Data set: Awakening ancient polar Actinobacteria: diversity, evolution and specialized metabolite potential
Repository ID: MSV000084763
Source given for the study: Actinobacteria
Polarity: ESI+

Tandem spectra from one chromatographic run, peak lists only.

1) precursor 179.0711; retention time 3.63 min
strong (>30%): 165.0596 156.0542
medium (5-30%): 177.0072 158.9967 86.8710 57.0700
weak (<5%): 165.9702 155.0188 140.1596 111.1285

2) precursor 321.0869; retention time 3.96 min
strong (>30%): 311.1014 293.0907
medium (5-30%): 316.1076 294.0931 284.0659
weak (<5%): 250.0128 180.9323 179.0006 125.9203 89.9532

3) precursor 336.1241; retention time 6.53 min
strong (>30%): 331.1172 313.1067
medium (5-30%): 203.1543
weak (<5%): 336.1223

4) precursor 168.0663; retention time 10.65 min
strong (>30%): 143.9974 125.9868 84.9602
medium (5-30%): 162.0081 102.9708
weak (<5%): 168.0662

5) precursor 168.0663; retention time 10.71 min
strong (>30%): 143.9974 125.9868 84.9602
medium (5-30%): 168.0662 162.0080 102.9707

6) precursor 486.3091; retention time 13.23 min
strong (>30%): 174.0780
medium (5-30%): 446.1378 389.7709 386.4232 321.0725 284.0666 249.9675 207.8045 175.0813 143.9896

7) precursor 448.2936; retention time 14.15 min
strong (>30%): 136.0625
medium (5-30%): 389.7953 295.2274 284.0662 277.2169 249.9853
weak (<5%): 305.2858 240.1267 163.8436 112.1498

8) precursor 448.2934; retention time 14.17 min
strong (>30%): 136.0625
medium (5-30%): 424.8684 389.8259 389.7774 389.7603 373.4195 295.2275 284.0673 277.2173 249.9739

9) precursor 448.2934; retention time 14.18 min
strong (>30%): 136.0624
medium (5-30%): 418.6686 389.7877 295.2277 284.0663 278.2177 277.2170 137.0659
weak (<5%): 389.1930 307.9099

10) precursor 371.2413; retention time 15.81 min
strong (>30%): 329.1942
medium (5-30%): 330.1977 284.0665

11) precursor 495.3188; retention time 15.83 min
strong (>30%): 374.2446
medium (5-30%): 389.7711 356.2343 313.1920 284.0672

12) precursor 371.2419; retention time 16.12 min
strong (>30%): 329.1932
medium (5-30%): 330.1968 284.0662
weak (<5%): 257.3190

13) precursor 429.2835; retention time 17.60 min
strong (>30%): 387.2362
medium (5-30%): 388.2392 284.0670
weak (<5%): 418.7016 389.7703

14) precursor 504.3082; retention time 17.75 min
strong (>30%): 192.0774
medium (5-30%): 468.2869 295.2276 277.2170 193.0806 174.0668
weak (<5%): 284.0676

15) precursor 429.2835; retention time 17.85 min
strong (>30%): 387.2360
medium (5-30%): 388.2396 284.0664

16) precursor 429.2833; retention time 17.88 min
strong (>30%): 387.2360
medium (5-30%): 388.2392 284.0659
weak (<5%): 389.7820 257.2932

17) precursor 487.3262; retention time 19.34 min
strong (>30%): 445.2780
medium (5-30%): 446.2814
weak (<5%): 284.0668

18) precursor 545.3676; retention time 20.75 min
strong (>30%): 503.3199
medium (5-30%): 504.3234 448.6687 418.6674 389.8572 389.8230 389.7917 284.0670
weak (<5%): 373.4400 220.9123

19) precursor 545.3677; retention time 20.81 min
strong (>30%): 503.3197
medium (5-30%): 504.3232 389.7658 284.0670
weak (<5%): 502.0758 418.6748

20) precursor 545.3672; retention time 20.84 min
strong (>30%): 503.3198
medium (5-30%): 504.3229 284.0667
weak (<5%): 448.6516 439.4018 389.7759

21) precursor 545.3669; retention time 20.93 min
strong (>30%): 503.3198
medium (5-30%): 505.3249 504.3234 284.0664
weak (<5%): 472.6744 389.7716

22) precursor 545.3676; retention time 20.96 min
strong (>30%): 503.3197
medium (5-30%): 504.3230 284.0670
weak (<5%): 250.0033

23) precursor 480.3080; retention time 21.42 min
strong (>30%): 359.2338
medium (5-30%): 472.6784 418.7041 284.0675
weak (<5%): 448.6783 389.7732 250.0135 228.7470

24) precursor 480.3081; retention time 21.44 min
strong (>30%): 359.2337
medium (5-30%): 389.7407 284.0670
weak (<5%): 472.6812 395.8543 257.3155 257.1440 250.0149 231.2678 166.0057

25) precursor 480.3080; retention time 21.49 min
strong (>30%): 359.2338
medium (5-30%): 472.6801 418.7024 389.8205 389.7768 389.6981 385.1497 338.9623 313.1940 284.0670

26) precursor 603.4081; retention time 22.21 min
strong (>30%): 562.3637 561.3593
medium (5-30%): 537.7941 448.6680 389.7813 389.7569 389.7295 284.0657 228.7431
weak (<5%): 257.1584

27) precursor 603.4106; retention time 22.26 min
strong (>30%): 562.3630 561.3597
medium (5-30%): 389.7796 284.0657
weak (<5%): 389.8056 373.4530 329.6583

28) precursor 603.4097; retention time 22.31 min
strong (>30%): 561.3598
medium (5-30%): 562.3627 389.7668 284.0660
weak (<5%): 448.6926 389.7418

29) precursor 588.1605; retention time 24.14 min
strong (>30%): 467.0842
medium (5-30%): 582.0088 550.3738 475.0167 448.6914 443.3482 389.7595 389.7245 284.0667 271.7107

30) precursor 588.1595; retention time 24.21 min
strong (>30%): 467.0841
medium (5-30%): 435.8040 418.6609 389.7694 284.0669 257.2721
weak (<5%): 397.7406 386.0032 335.0509 191.0183

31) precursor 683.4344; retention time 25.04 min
strong (>30%): 597.3257
medium (5-30%): 646.0902 617.3395 598.3295 567.5709 557.2963 448.6753 419.2248 389.7462 284.0666

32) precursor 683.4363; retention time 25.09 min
strong (>30%): 597.3257
medium (5-30%): 646.0959 598.3295 557.2944 419.2256 389.7701 389.7303 331.1726 284.0661 243.1226

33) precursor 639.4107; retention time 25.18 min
strong (>30%): 554.3030 553.3000
medium (5-30%): 513.2698 448.6752 418.6523 389.7660 389.7045 375.2015 284.0668 249.9815

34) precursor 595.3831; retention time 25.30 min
strong (>30%): 509.2731 469.2419
medium (5-30%): 510.2766 470.2462 389.7310 335.1619 331.1758 329.6594 284.0664 257.0678

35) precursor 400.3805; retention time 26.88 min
strong (>30%): 311.2953
medium (5-30%): 312.2987 284.0673
weak (<5%): 389.7172

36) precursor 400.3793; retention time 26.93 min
strong (>30%): 311.2953
medium (5-30%): 312.2986 284.0665
weak (<5%): 389.7105

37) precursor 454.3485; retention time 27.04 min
strong (>30%): 232.1129
medium (5-30%): 389.7034 284.0664 233.1164

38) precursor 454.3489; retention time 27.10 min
strong (>30%): 232.1128
medium (5-30%): 448.6940 389.7621 389.7347 329.6541 284.0670 233.1159
weak (<5%): 454.3462 418.6544 399.7126

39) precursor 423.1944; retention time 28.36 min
strong (>30%): 279.1751 133.0654
medium (5-30%): 319.1690 301.1574 284.0662 280.1784
weak (<5%): 389.6989 329.6548 257.3204

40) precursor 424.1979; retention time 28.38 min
strong (>30%): 279.1751 133.0654
medium (5-30%): 365.1949 301.1574 284.0662 280.1785
weak (<5%): 389.7340 319.1689 302.1612 134.0688

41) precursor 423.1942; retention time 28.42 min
strong (>30%): 279.1751 133.0654
medium (5-30%): 389.7496 301.1572 284.0666 280.1783
weak (<5%): 389.7127 319.1657 300.1456 134.0692

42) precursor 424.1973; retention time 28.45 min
strong (>30%): 279.1751 133.0654
medium (5-30%): 389.7273 365.1944 301.1576 284.0667 280.1785
weak (<5%): 418.6574 382.9086 302.1592

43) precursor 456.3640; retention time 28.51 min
strong (>30%): 232.1128
medium (5-30%): 284.0666 233.1162
weak (<5%): 389.7290

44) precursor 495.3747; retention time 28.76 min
strong (>30%): 271.1238
medium (5-30%): 284.0662 272.1272
weak (<5%): 495.3731 448.6655 389.7624 389.7323 389.7046

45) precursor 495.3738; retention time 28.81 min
strong (>30%): 271.1239
medium (5-30%): 486.5186 480.2836 448.6835 389.7363 389.7051 284.0664 272.1272 266.0646 128.0395

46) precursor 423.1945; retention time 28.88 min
strong (>30%): 301.1573 279.1752
medium (5-30%): 389.7356 319.1680 302.1603 284.0667
weak (<5%): 373.4115 342.1843 280.1787

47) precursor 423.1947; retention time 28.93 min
strong (>30%): 301.1572 279.1750
medium (5-30%): 319.1679 302.1606 284.0659
weak (<5%): 342.1840 280.1786

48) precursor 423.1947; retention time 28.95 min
strong (>30%): 301.1573 279.1752
medium (5-30%): 365.1947 319.1685 302.1604 280.1787
weak (<5%): 342.1840 284.0672

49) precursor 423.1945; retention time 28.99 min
strong (>30%): 301.1574 279.1751
medium (5-30%): 389.7316 319.1676 302.1605 284.0665 280.1791
weak (<5%): 342.1836

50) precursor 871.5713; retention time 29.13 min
strong (>30%): 593.2765 533.2559
medium (5-30%): 840.4863 809.5529 646.0948 594.2818 592.2683 534.2584 389.7613 284.0678

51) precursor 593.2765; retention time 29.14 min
strong (>30%): 533.2561
medium (5-30%): 534.2583 508.2565 389.7651 389.7432 373.4323 335.1554 333.1712 284.0667 177.8721

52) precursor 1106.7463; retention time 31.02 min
strong (>30%): 960.6797 959.6779 913.6743 860.6101
medium (5-30%): 1096.0026 1062.7198 914.6722 861.6180 838.4711 814.6035

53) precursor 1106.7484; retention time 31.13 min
strong (>30%): 960.6807 959.6780 913.6718 860.6112
medium (5-30%): 1096.0234 1062.7192 914.6738 842.5996 838.4686 814.6010

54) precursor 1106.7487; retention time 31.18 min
strong (>30%): 960.6818 959.6784 913.6718 860.6111
medium (5-30%): 1096.6333 1062.7191 914.6729 861.6136 838.4716 814.6035

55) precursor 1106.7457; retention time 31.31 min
strong (>30%): 960.6793 959.6778 913.6721 860.6115
medium (5-30%): 1095.2566 1062.7164 961.6815 914.6779 861.6121 814.6046

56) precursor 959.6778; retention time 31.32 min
strong (>30%): 861.6130 860.6097
medium (5-30%): 942.6671 830.6376 809.5679 798.6083 670.6151 646.1964 389.7725 284.0668

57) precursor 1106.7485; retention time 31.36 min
strong (>30%): 960.6819 959.6781 913.6738 860.6100
medium (5-30%): 1095.4794 1062.7159 914.6765 861.6115 838.4694 814.6050

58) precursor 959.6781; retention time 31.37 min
strong (>30%): 861.6123 860.6100
medium (5-30%): 842.5956 840.4815 646.2039 448.7520 418.6709 389.7820 329.6956 284.0669

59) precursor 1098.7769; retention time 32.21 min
strong (>30%): 986.6975 985.6932 886.6257
medium (5-30%): 1096.7389 1054.7469 967.6834 939.6893 887.6295 840.6212 804.4841

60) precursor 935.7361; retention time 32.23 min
strong (>30%): 658.5109 657.5079 655.4918 653.4767
medium (5-30%): 656.4957 654.4797 640.5012 639.4982 339.2519 284.0665

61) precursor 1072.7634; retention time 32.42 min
strong (>30%): 960.6808 959.6782 860.6102
medium (5-30%): 1028.7347 941.6668 914.6769 913.6735 861.6129 814.6041 804.4871

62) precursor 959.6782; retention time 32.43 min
strong (>30%): 861.6121 860.6098
medium (5-30%): 915.6486 843.6004 842.5994 814.6104 799.6143 798.6104 759.5641 713.5568

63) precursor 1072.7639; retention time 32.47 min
strong (>30%): 960.6807 959.6781 860.6098
medium (5-30%): 1029.7382 1028.7352 941.6672 914.6754 913.6724 861.6137 804.4856

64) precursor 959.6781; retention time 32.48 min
strong (>30%): 861.6124 860.6096
medium (5-30%): 915.6493 843.6050 842.5984 816.5824 799.6145 798.6096 759.5626 284.0671

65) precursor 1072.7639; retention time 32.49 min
strong (>30%): 960.6808 959.6782 860.6104
medium (5-30%): 1028.7347 961.6838 941.6663 914.6757 913.6725 861.6134 804.4863

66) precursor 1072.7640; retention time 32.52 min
strong (>30%): 960.6807 959.6780 860.6104
medium (5-30%): 1028.7336 941.6680 914.6747 913.6725 861.6129 814.6046 804.4850

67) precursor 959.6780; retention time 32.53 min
strong (>30%): 861.6125 860.6097
medium (5-30%): 915.6542 843.6022 842.5979 814.6033 799.6148 798.6097 759.5651 284.0668

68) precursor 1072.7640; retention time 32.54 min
strong (>30%): 960.6806 959.6781 860.6103
medium (5-30%): 1028.7357 961.6839 941.6674 914.6757 913.6723 861.6131 804.4856

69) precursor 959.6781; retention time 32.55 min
strong (>30%): 861.6124 860.6096
medium (5-30%): 941.6685 915.6527 842.5969 798.6125 536.3053
weak (<5%): 942.6765 916.6536 691.3997

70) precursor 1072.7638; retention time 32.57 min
strong (>30%): 960.6807 959.6783 860.6101
medium (5-30%): 1028.7351 961.6849 941.6670 914.6773 913.6727 861.6122 804.4858

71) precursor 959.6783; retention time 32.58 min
strong (>30%): 861.6124 860.6099
medium (5-30%): 915.6478 843.6017 842.5977 799.6121 798.6110 759.5596 646.1226 284.0674

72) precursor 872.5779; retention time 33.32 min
strong (>30%): 594.2803 593.2769 533.2558
medium (5-30%): 592.2698 534.2593

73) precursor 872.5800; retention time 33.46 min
strong (>30%): 594.2803 593.2768 533.2558
medium (5-30%): 592.2695 534.2594

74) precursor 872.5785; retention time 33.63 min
strong (>30%): 594.2804 593.2768 533.2558
medium (5-30%): 592.2696 534.2595
weak (<5%): 595.2835

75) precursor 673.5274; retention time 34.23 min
strong (>30%): 552.4536
medium (5-30%): 646.1362 448.7073 389.7986 284.0670 207.7561
weak (<5%): 389.8253 389.7657 373.4413 329.6644

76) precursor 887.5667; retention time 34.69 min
strong (>30%): 609.2692 591.2590
medium (5-30%): 610.2728 592.2621 531.2383

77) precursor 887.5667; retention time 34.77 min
strong (>30%): 609.2695 591.2592
medium (5-30%): 610.2730 592.2625 531.2386

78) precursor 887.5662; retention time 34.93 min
strong (>30%): 609.2700 591.2598
medium (5-30%): 610.2737 592.2629 531.2393

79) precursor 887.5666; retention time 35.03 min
strong (>30%): 609.2703 591.2601
medium (5-30%): 610.2739 592.2632 531.2389

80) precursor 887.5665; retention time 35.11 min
strong (>30%): 609.2704 591.2603
medium (5-30%): 610.2739 592.2634 531.2394

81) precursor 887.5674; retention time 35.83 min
strong (>30%): 609.2714 591.2613
medium (5-30%): 610.2752 592.2645 531.2407

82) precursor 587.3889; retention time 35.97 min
strong (>30%): 437.2852
medium (5-30%): 425.2837 359.2375 345.2206 305.1901 293.1904 287.1806 284.0669 267.1755 261.1642

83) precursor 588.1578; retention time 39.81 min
strong (>30%): 467.0825
medium (5-30%): 519.2819 468.0822 448.6749 389.7495 287.0725 284.0653 257.2845 207.7613
weak (<5%): 423.5061

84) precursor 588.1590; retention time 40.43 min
strong (>30%): 467.0826
medium (5-30%): 537.7477 418.6623 389.8159 389.7808 389.7615 389.7429 291.8493 284.0656 249.8002

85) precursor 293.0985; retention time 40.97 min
strong (>30%): 160.0605
medium (5-30%): 284.0655 247.0927 132.0655 89.9554
weak (<5%): 284.2961 237.1098 151.9097 143.0901 125.9353

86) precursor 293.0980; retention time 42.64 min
strong (>30%): 160.0606
medium (5-30%): 284.0659 247.0925 132.0656
weak (<5%): 155.1966 132.0152 129.0089 128.8599 112.1436 89.9548

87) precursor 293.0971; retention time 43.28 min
strong (>30%): 160.0605 132.0657
medium (5-30%): 284.0659 247.0926 237.1118
weak (<5%): 250.0128 89.9528 85.8939
